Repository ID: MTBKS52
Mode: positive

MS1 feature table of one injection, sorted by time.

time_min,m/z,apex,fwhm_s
17.69,523.507,2.5e1,5
17.69,557.474,2.2e1,4
17.69,509.487,2.2e1,8
17.69,493.456,1.5e1,5
17.70,678.688,3.6e1,17
17.70,672.654,3.2e1,4
17.70,532.474,2.8e1,6
17.70,691.700,2.3e1,6
17.70,677.680,2.0e1,4
17.70,408.367,1.3e1,6
17.71,635.634,3.6e1,4
17.71,585.515,2.9e1,4
17.71,217.110,2.7e1,6
17.71,637.655,2.5e1,3
17.71,569.599,1.9e1,5
17.71,693.712,1.9e1,6
17.71,466.433,1.8e1,4
17.71,492.454,1.8e1,3
17.72,630.589,5.0e1,5
17.72,588.546,4.9e1,9
17.72,633.613,3.5e1,6
17.72,549.511,3.4e1,6
17.72,670.625,3.2e1,8
17.72,747.584,2.1e1,6
17.72,765.533,1.7e1,5
17.72,490.438,1.3e1,9
17.72,662.661,4.7e1,11
17.72,560.525,4.6e1,6
17.72,561.512,3.8e1,7
17.72,522.509,3.7e1,7
17.72,401.297,3.3e1,11
17.72,682.643,3.2e1,6
17.72,649.651,2.9e1,3
17.72,541.562,2.0e1,10
17.72,507.469,2.0e1,9
17.72,661.527,1.8e1,6
17.72,701.579,1.6e1,4
17.73,526.540,4.3e1,20
17.73,535.494,3.5e1,6
17.73,663.468,3.2e1,8
17.73,508.498,3.0e1,8
17.73,507.475,2.6e1,5
17.73,542.559,2.5e1,3
17.73,473.346,2.1e1,4
17.73,555.452,1.2e1,3
17.74,605.585,4.4e1,8
17.74,652.663,4.2e1,5
17.74,357.261,3.7e1,4
17.74,545.481,3.2e1,5
17.74,617.588,2.7e1,4
17.74,641.573,2.4e1,4
17.74,304.978,1.5e1,3
17.74,720.751,1.5e1,5
17.75,644.609,4.8e1,8
17.75,591.568,4.2e1,6
17.75,548.521,4.1e1,3
17.75,534.505,3.3e1,6
17.75,313.237,3.2e1,7
17.75,603.565,2.9e1,5
17.75,528.437,2.7e1,5
17.75,657.601,2.2e1,5
17.75,491.437,1.6e1,7
17.76,690.692,4.3e1,7
17.76,638.659,3.9e1,3
17.76,656.610,3.5e1,5
17.76,498.495,2.3e1,4
17.77,616.585,4.6e1,7
17.77,265.968,4.3e1,4
17.77,581.590,3.6e1,17
17.77,429.330,2.6e1,4
17.77,733.587,2.3e1,10
17.78,623.633,4.1e1,8
17.78,577.538,4.0e1,5
17.78,537.518,3.9e1,16
17.78,593.584,3.9e1,4
17.78,642.604,3.3e1,3
17.78,671.600,2.2e1,3
17.78,357.267,3.8e1,3
17.78,539.538,3.1e1,4
17.78,615.558,3.0e1,3
17.79,658.628,3.7e1,5
17.80,637.635,3.5e1,5
17.81,504.839,4.4e1,2
17.81,613.648,2.9e1,5
17.81,764.577,2.6e1,4
17.81,598.626,2.2e1,5
17.82,109.965,4.5e1,3
17.83,183.967,4.4e1,3
17.83,328.894,4.1e1,4
17.83,126.970,4.3e1,6
17.83,240.895,3.3e1,3
17.83,187.965,2.9e1,7
17.83,163.995,2.3e1,2
17.84,370.837,4.3e1,4
17.84,109.022,1.4e1,8
17.85,520.720,2.4e1,3
17.85,139.471,1.4e1,3
17.86,130.013,2.0e1,5
17.87,341.816,4.6e1,6
17.87,354.835,3.0e1,3
17.88,414.756,1.5e1,4
17.88,444.728,1.5e1,3
17.88,293.865,3.7e1,7
17.88,256.914,3.2e1,3
17.89,259.895,3.6e1,5
17.89,133.931,3.5e1,5
17.89,294.869,2.9e1,6
17.90,124.963,2.2e1,8
17.90,371.827,1.5e1,5
17.91,145.936,4.3e1,11
17.91,153.005,1.9e1,4
17.92,137.963,1.2e1,4
17.92,102.507,1.0e1,5
17.93,156.974,4.8e1,12
17.93,163.997,2.6e1,5
17.93,127.970,1.9e1,7
17.94,299.901,4.8e1,4
17.94,262.866,2.9e1,4
17.94,125.473,1.2e1,6
17.94,102.511,1.0e1,7
17.94,153.990,1.6e1,3
17.94,406.791,1.3e1,3
17.94,148.474,1.1e1,5
17.95,136.464,1.6e1,3
17.96,110.522,3.7e1,17
17.96,140.962,3.6e1,9
17.96,494.819,3.5e1,5
17.96,208.421,1.3e1,3
17.97,260.878,3.5e1,5
17.97,102.015,1.4e1,7
17.97,206.436,1.2e1,7
17.97,236.941,1.2e1,6
17.97,170.987,1.1e1,6
17.98,318.797,2.7e1,5
17.98,199.995,2.3e1,3
17.98,141.003,1.5e1,9
17.98,180.992,1.4e1,6
17.98,148.470,1.3e1,6
17.98,247.947,1.2e1,9
17.99,103.959,1.1e1,5
17.99,230.894,1.7e1,7
17.99,523.719,1.0e1,5
18.00,299.913,2.9e1,6
18.00,146.982,2.5e1,7
18.00,127.460,1.7e1,6
18.00,185.920,1.5e1,7
18.00,208.426,1.3e1,4
18.01,512.829,2.8e1,7
18.01,131.976,2.4e1,7
18.01,361.806,1.6e1,6
18.01,334.798,1.5e1,6
18.01,248.870,1.1e1,3
18.02,127.969,1.6e1,6
18.02,109.021,1.5e1,4
18.02,180.996,1.4e1,4
18.02,129.960,1.4e1,4
18.02,160.973,1.3e1,6
18.02,375.806,1.0e1,9
18.03,304.897,4.3e1,13
18.03,239.899,1.3e1,4
18.04,238.376,1.7e1,3
18.04,454.792,1.5e1,4
18.05,270.899,2.6e1,5
18.05,244.878,2.4e1,5
18.05,259.898,4.5e1,8
18.05,509.726,2.6e1,8
18.05,305.905,1.5e1,5
18.05,293.856,1.1e1,3
18.06,263.874,2.9e1,5
18.06,480.726,2.8e1,14
18.06,184.990,2.4e1,5
18.06,597.661,1.6e1,5
18.07,453.782,4.4e1,4
18.07,260.883,2.4e1,6
18.07,148.474,1.3e1,3
18.08,131.931,2.0e1,5
18.08,109.022,1.0e1,6
18.09,149.960,2.4e1,3
18.09,102.015,1.4e1,5
18.09,176.974,1.2e1,7
18.09,218.875,1.2e1,10
18.09,186.431,1.0e1,5
18.09,137.995,1.0e1,3
18.10,241.889,3.4e1,7
18.11,112.961,4.5e1,6
18.11,158.008,1.9e1,5
18.11,525.727,1.0e1,8
18.12,140.963,2.6e1,3
18.13,100.511,1.7e1,13
18.13,299.907,1.6e1,3
18.13,409.789,1.3e1,4
18.13,127.455,1.1e1,6
18.14,131.935,1.2e1,10
18.14,364.803,1.2e1,6
18.15,275.895,3.2e1,8
18.15,303.896,3.2e1,4
18.15,276.901,2.8e1,11
18.15,169.986,1.7e1,4
18.15,131.974,1.7e1,8
18.15,112.019,1.6e1,9
